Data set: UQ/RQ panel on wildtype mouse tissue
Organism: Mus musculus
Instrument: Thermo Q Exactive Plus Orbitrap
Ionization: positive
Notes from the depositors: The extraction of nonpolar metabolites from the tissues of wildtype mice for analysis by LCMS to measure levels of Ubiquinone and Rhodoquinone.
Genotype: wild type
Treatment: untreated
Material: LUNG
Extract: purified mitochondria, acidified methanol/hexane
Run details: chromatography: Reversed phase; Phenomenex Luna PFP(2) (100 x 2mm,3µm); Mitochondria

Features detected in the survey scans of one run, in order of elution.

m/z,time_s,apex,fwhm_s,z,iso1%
734.670,290,2.6e4,10,-,-
662.606,290,2.4e4,5,-,-
848.743,291,5.4e4,4,1,50
740.641,291,4.9e4,6,-,-
687.581,291,2.8e4,4,-,-
773.659,291,2.6e4,8,-,-
831.698,291,1.8e4,5,-,-
651.552,291,1.7e4,2,-,-
653.621,291,1.4e4,7,-,-
748.541,291,3.2e4,5,-,-
673.620,291,2.9e4,4,-,-
951.704,291,1.8e4,5,-,-
717.552,292,5.5e4,7,-,-
713.622,292,5.2e4,6,-,-
739.634,292,5.1e4,4,-,-
712.615,292,5.0e4,8,-,-
664.647,292,4.1e4,27,-,-
920.717,292,4.0e4,5,-,-
653.504,292,3.9e4,4,1,50
657.580,292,2.0e4,5,-,-
665.641,292,1.9e4,9,-,-
724.517,292,1.6e4,9,-,-
811.564,292,5.3e4,2,-,-
613.621,292,5.2e4,7,-,-
659.472,292,5.0e4,3,-,-
730.653,292,5.0e4,4,-,-
892.682,292,4.3e4,14,-,-
818.708,292,3.7e4,9,-,-
776.559,292,3.3e4,6,1,68
733.527,292,3.0e4,7,-,-
810.563,292,2.8e4,8,-,-
879.607,292,2.5e4,8,-,-
704.410,292,1.9e4,8,-,-
974.767,292,1.8e4,4,-,-
865.634,292,1.7e4,6,-,-
691.030,292,1.5e4,31,-,-
630.468,292,1.5e4,6,-,-
601.555,292,1.5e4,7,-,-
836.561,293,5.3e4,7,1,78
847.619,293,3.9e4,10,-,-
810.706,293,2.8e4,4,-,-
900.732,293,2.7e4,2,-,-
741.640,293,2.3e4,3,-,-
639.491,293,2.1e4,4,-,-
661.496,293,2.1e4,8,-,-
663.756,293,1.8e4,4,-,-
767.524,293,1.7e4,7,-,-
802.429,294,5.1e4,4,1,71
664.272,294,2.4e4,2,-,-
664.692,294,1.7e4,4,-,-
876.666,294,1.7e4,3,-,-
635.991,294,1.4e4,6,-,-
792.583,294,5.4e4,4,-,-
621.452,294,4.3e4,7,-,-
964.819,294,3.0e4,6,-,-
606.587,295,4.8e4,6,-,-
839.628,295,4.8e4,2,-,-
679.471,295,3.4e4,6,-,-
756.624,295,2.9e4,2,-,-
937.740,295,2.9e4,7,-,-
901.704,295,2.6e4,6,-,-
645.496,295,2.3e4,8,-,-
677.464,295,2.1e4,4,-,-
697.637,295,1.7e4,7,-,-
747.568,295,1.6e4,2,-,-
623.387,295,1.5e4,6,-,-
699.405,295,1.4e4,9,-,-
644.378,295,1.3e4,7,-,-
607.518,295,3.3e4,4,-,-
601.473,295,1.8e4,8,1,55
791.545,295,1.6e4,4,-,-
619.435,295,1.4e4,7,-,-
820.742,296,4.1e4,8,-,-
671.606,296,4.1e4,9,-,-
625.600,296,2.9e4,12,-,-
856.714,296,2.7e4,4,-,-
677.483,296,2.4e4,7,-,-
623.616,296,2.1e4,7,-,-
787.621,296,2.0e4,4,-,-
947.730,296,1.9e4,10,-,-
986.774,296,1.8e4,10,-,-
693.455,296,1.7e4,7,-,-
950.799,296,1.5e4,3,-,-
676.634,297,2.6e4,9,-,-
828.695,297,2.6e4,4,-,-
683.501,297,2.4e4,7,-,-
701.601,297,1.8e4,5,-,-
921.748,297,4.3e4,5,-,-
696.642,297,3.4e4,3,-,-
654.627,297,3.0e4,3,-,-
941.723,297,3.0e4,7,-,-
858.683,297,2.8e4,3,-,-
643.499,297,2.6e4,4,-,-
758.611,297,2.5e4,5,-,-
940.752,297,2.2e4,6,-,-
641.502,297,2.2e4,4,-,-
898.768,297,2.0e4,3,-,-
667.519,297,1.9e4,4,-,-
854.724,297,1.9e4,7,-,-
651.631,297,1.4e4,5,-,-
718.666,298,5.3e4,6,1,61
835.635,298,5.0e4,2,-,-
785.674,298,4.4e4,6,-,-
783.607,298,4.3e4,4,-,-
922.765,298,3.9e4,4,-,-
642.506,298,3.6e4,7,-,-
694.654,298,3.4e4,10,-,-
806.725,298,2.9e4,8,1,54
750.683,298,2.7e4,3,-,-
888.670,298,2.6e4,4,1,86
758.593,298,2.5e4,8,-,-
753.638,298,2.5e4,4,-,-
742.636,298,2.4e4,7,-,-
887.744,298,2.2e4,3,-,-
712.622,298,2.1e4,5,-,-
864.272,298,2.0e4,3,-,-
866.271,298,1.7e4,3,-,-
768.115,298,1.6e4,4,-,-
848.765,298,1.5e4,3,-,-
752.655,299,3.7e4,8,-,-
688.516,299,3.3e4,14,-,-
710.656,299,3.0e4,11,1,47
927.745,299,2.9e4,6,-,-
754.650,299,2.8e4,4,-,-
812.693,299,2.7e4,15,-,-
782.696,299,2.6e4,6,-,-
840.708,299,2.5e4,15,-,-
687.630,299,2.1e4,2,-,-
801.681,299,1.9e4,4,1,64
760.677,299,1.9e4,3,-,-
952.776,299,1.6e4,6,-,-
764.715,299,4.6e4,5,1,58
685.550,299,4.3e4,3,-,-
858.696,299,4.2e4,19,-,-
753.401,299,4.2e4,4,-,-
686.548,299,3.5e4,6,-,-
701.515,299,3.0e4,4,-,-
932.801,299,2.9e4,4,-,-
656.608,299,2.8e4,6,-,-
657.602,299,2.5e4,6,1,36
649.453,299,2.3e4,15,-,-
866.700,299,2.1e4,4,-,-
683.611,299,2.1e4,13,-,-
659.511,299,1.6e4,2,-,-
677.630,299,1.5e4,5,-,-
692.661,300,5.0e4,18,1,58
722.669,300,3.6e4,15,-,-
653.510,300,3.5e4,6,-,-
860.745,300,3.4e4,8,1,43
923.781,300,3.3e4,21,1,84
822.746,300,3.2e4,9,-,-
640.586,300,3.2e4,6,-,-
832.723,300,3.1e4,10,-,-
865.686,300,3.0e4,7,-,-
748.695,300,2.4e4,13,-,-
629.502,300,1.9e4,4,-,-
689.531,300,1.5e4,6,-,-
846.729,300,1.4e4,9,-,-
701.607,300,1.4e4,4,-,-
726.626,300,5.0e4,3,-,-
886.746,300,5.0e4,9,-,-
736.681,300,5.0e4,11,1,52
776.712,300,4.2e4,4,-,-
708.651,300,4.1e4,11,-,-
938.781,300,4.1e4,11,1,74
943.746,300,3.5e4,7,-,-
843.707,300,3.4e4,11,-,-
770.650,300,3.2e4,7,-,-
928.752,300,3.0e4,8,1,80
935.712,300,3.0e4,7,-,-
918.721,300,2.9e4,7,-,-
877.743,300,2.8e4,6,-,-
906.794,300,2.7e4,10,-,-
731.600,300,2.7e4,8,-,-
950.815,300,2.5e4,4,-,-
704.513,300,2.3e4,4,-,-
954.765,300,2.2e4,19,-,-
797.136,300,1.9e4,4,-,-
990.738,300,1.9e4,6,-,-
957.751,300,1.7e4,7,-,-
953.756,300,1.7e4,10,-,-
673.523,300,1.5e4,14,-,-
812.518,300,1.5e4,12,-,-
605.521,301,4.8e4,7,-,-
655.490,301,4.8e4,2,-,-
678.638,301,4.8e4,8,1,56
818.702,301,3.9e4,6,-,-
891.692,301,3.8e4,10,-,-
834.748,301,3.5e4,9,-,-
856.703,301,2.9e4,10,-,-
827.701,301,2.9e4,10,-,-
955.749,301,2.8e4,8,-,-
687.414,301,2.4e4,7,-,-
882.730,301,2.4e4,7,-,-
697.636,301,2.2e4,11,-,-
631.114,301,2.1e4,4,1,62
601.462,301,2.0e4,7,-,-
978.732,301,2.0e4,7,-,-
704.639,301,1.8e4,8,-,-
835.589,301,1.8e4,15,-,-
847.632,301,1.7e4,9,-,-
707.482,301,1.4e4,5,-,-
972.772,302,4.7e4,4,1,87
621.436,302,4.1e4,7,-,-
706.674,302,3.7e4,19,1,58
762.552,302,3.6e4,12,-,-
642.511,302,3.2e4,4,-,-
876.774,302,3.2e4,5,-,-
782.684,302,3.2e4,3,-,-
669.421,302,2.7e4,9,-,-
618.607,302,2.4e4,14,-,-
791.558,302,1.5e4,4,-,-
787.576,302,5.3e4,4,1,77
825.669,302,5.0e4,3,-,-
878.757,302,4.6e4,7,-,-
621.545,302,4.2e4,5,-,-
654.638,302,4.2e4,10,-,-
749.555,302,3.1e4,5,-,-
826.683,302,2.9e4,4,-,-
795.706,302,2.9e4,12,-,-
836.749,302,2.6e4,3,-,-
903.701,302,2.5e4,6,-,-
926.761,302,2.5e4,7,-,-
970.770,302,2.3e4,4,-,-
826.154,302,2.2e4,4,-,-
781.689,302,2.2e4,9,-,-
709.654,302,2.2e4,6,-,-
669.629,302,2.1e4,7,-,-
705.517,302,1.6e4,5,-,-
764.554,302,1.4e4,14,-,-
761.573,303,4.6e4,9,-,-
820.726,303,4.2e4,4,1,61
756.657,303,2.8e4,10,-,-
932.789,303,2.3e4,5,-,-
900.752,303,2.2e4,15,-,-
892.694,303,1.7e4,4,-,-
779.698,303,1.6e4,6,-,-
717.652,303,1.4e4,3,-,-
810.562,303,2.5e4,4,-,-
816.652,303,2.3e4,11,-,-
665.663,303,1.6e4,10,-,-
672.630,304,4.8e4,7,-,-
828.652,304,4.0e4,5,-,-
829.670,304,3.3e4,6,1,52
833.580,304,3.2e4,6,-,-
799.486,304,3.2e4,6,-,-
918.707,304,3.1e4,9,-,-
905.787,304,2.9e4,7,-,-
748.542,304,2.6e4,9,-,-
693.676,304,2.6e4,6,-,-
834.222,304,2.5e4,5,1,69
907.636,304,2.4e4,4,-,-
661.497,304,1.9e4,9,-,-
680.668,304,1.7e4,4,-,-
693.464,304,1.7e4,24,-,-
660.605,304,1.7e4,4,-,-
809.719,304,1.6e4,7,-,-
790.727,304,1.6e4,10,-,-
835.741,304,1.6e4,5,-,-
703.410,305,5.5e4,17,-,-
884.716,305,5.4e4,7,-,-
740.525,305,5.3e4,5,-,-
686.578,305,5.2e4,3,-,-
751.538,305,4.9e4,12,-,-
897.741,305,4.9e4,27,-,-
904.767,305,4.7e4,7,-,-
869.721,305,4.7e4,12,-,-
921.718,305,4.4e4,5,-,-
936.737,305,4.2e4,13,-,-
801.481,305,4.0e4,6,1,56
930.771,305,3.7e4,13,-,-
871.726,305,3.7e4,18,1,78
902.693,305,3.5e4,19,-,-
822.739,305,3.4e4,15,-,-
943.734,305,3.4e4,10,-,-
730.568,305,3.2e4,7,-,-
806.744,305,3.1e4,3,-,-
800.482,305,3.1e4,6,-,-
732.544,305,2.9e4,4,-,-
655.515,305,2.6e4,4,-,-
898.767,305,2.6e4,6,-,-
855.174,305,2.4e4,5,-,-
946.719,305,2.4e4,12,-,-
933.679,305,2.3e4,5,-,-
767.527,305,2.1e4,17,-,-
715.618,305,2.0e4,7,-,-
879.608,305,1.9e4,6,-,-
673.620,305,1.8e4,12,-,-
823.722,305,1.8e4,4,-,-
689.519,305,1.7e4,12,-,-
798.492,305,1.6e4,6,-,-
682.631,305,1.4e4,3,-,-
696.656,305,3.6e4,31,-,-
968.743,305,2.9e4,5,-,-
716.531,305,2.5e4,7,-,-
784.673,305,2.3e4,3,-,-
759.572,305,1.9e4,4,-,-
971.758,305,1.8e4,15,-,-
704.653,305,1.8e4,14,-,-
845.722,305,1.7e4,8,-,-
957.771,305,1.7e4,7,-,-
724.522,305,1.6e4,8,-,-
840.564,305,1.6e4,11,-,-
837.730,305,1.6e4,8,-,-
866.755,305,1.6e4,9,-,-
984.793,305,1.6e4,11,-,-
680.618,305,1.5e4,3,-,-
689.635,305,1.5e4,9,-,-
940.759,306,2.9e4,9,-,-
724.662,306,2.9e4,10,-,-
667.522,306,2.7e4,5,1,39
884.195,306,2.6e4,5,-,-
719.547,306,2.1e4,9,-,-
933.693,306,1.9e4,9,-,-
627.579,306,1.7e4,7,-,-
690.535,306,1.7e4,6,-,-
986.788,306,1.6e4,2,1,80
994.751,306,1.6e4,6,-,-
617.467,306,1.4e4,5,-,-
753.667,306,1.4e4,4,-,-
653.638,307,4.1e4,15,-,-
796.667,307,3.5e4,11,-,-
907.659,307,2.4e4,7,-,-
845.702,307,2.0e4,17,-,-
756.674,307,1.7e4,9,-,-
751.694,307,1.7e4,11,-,-
625.620,307,1.4e4,9,-,-
791.725,307,1.3e4,3,-,-
770.657,307,5.0e4,7,-,-
861.676,307,4.9e4,4,-,-
705.510,307,2.2e4,9,1,66
810.725,308,2.5e4,5,-,-
792.715,308,2.4e4,3,-,-
601.472,308,2.0e4,18,-,-
831.668,308,1.9e4,9,-,-
763.690,308,1.4e4,4,-,-
609.597,308,1.4e4,4,-,-
774.447,308,3.6e4,25,1,48
899.743,308,3.2e4,4,-,-
739.575,308,3.1e4,4,-,-
754.664,308,2.6e4,18,-,-
724.682,308,2.4e4,11,-,-
700.558,308,2.1e4,7,-,-
727.631,308,2.1e4,2,-,-
765.709,308,2.0e4,12,-,-
859.722,308,2.0e4,4,-,-
777.585,308,1.9e4,14,-,-
660.483,308,1.9e4,5,-,-
821.743,308,1.8e4,6,-,-
751.712,308,1.8e4,16,-,-
762.688,308,1.7e4,4,-,-
720.540,308,1.7e4,4,-,-
961.766,308,1.7e4,3,-,-
776.721,308,1.6e4,13,1,54
955.777,308,1.5e4,6,-,-
951.674,308,1.5e4,12,-,-
916.703,309,4.8e4,10,-,-
869.704,309,4.3e4,6,-,-
915.706,309,4.1e4,16,-,-
730.561,309,4.0e4,6,-,-
736.668,309,3.3e4,3,1,46
935.709,309,3.1e4,3,-,-
729.548,309,3.0e4,4,-,-
833.726,309,2.6e4,6,-,-
683.619,309,2.5e4,4,-,-
872.744,309,2.4e4,15,-,-
863.763,309,2.4e4,6,-,-
799.692,309,2.1e4,3,-,-
844.697,309,2.0e4,5,-,-
913.219,309,2.0e4,7,-,-
635.564,309,1.6e4,3,-,-
706.505,309,1.5e4,9,-,-
863.623,309,1.4e4,8,-,-
705.651,309,1.4e4,4,-,-
629.504,309,1.4e4,6,-,-
660.587,309,1.4e4,7,-,-
785.632,310,4.7e4,5,-,-
832.711,310,4.0e4,4,-,-
689.645,310,3.4e4,7,-,-
808.723,310,3.2e4,14,-,-
755.683,310,2.9e4,4,-,-
748.709,310,2.9e4,4,-,-
744.590,310,2.5e4,2,-,-
835.752,310,1.6e4,4,-,-
759.598,310,1.6e4,11,-,-
679.676,310,1.5e4,12,-,-
728.581,310,1.4e4,3,-,-
780.680,310,5.3e4,4,1,58
688.644,310,4.6e4,6,-,-
884.734,310,4.0e4,3,-,-
669.540,310,3.7e4,4,-,-
687.562,310,2.5e4,4,-,-
776.452,310,2.2e4,6,-,-
655.381,310,1.9e4,45,-,-
724.516,310,1.5e4,14,-,-
667.645,310,1.4e4,11,-,-
941.740,311,5.2e4,12,-,-
910.740,311,4.0e4,10,-,-
966.759,311,3.5e4,6,-,-
920.705,311,3.1e4,18,-,-
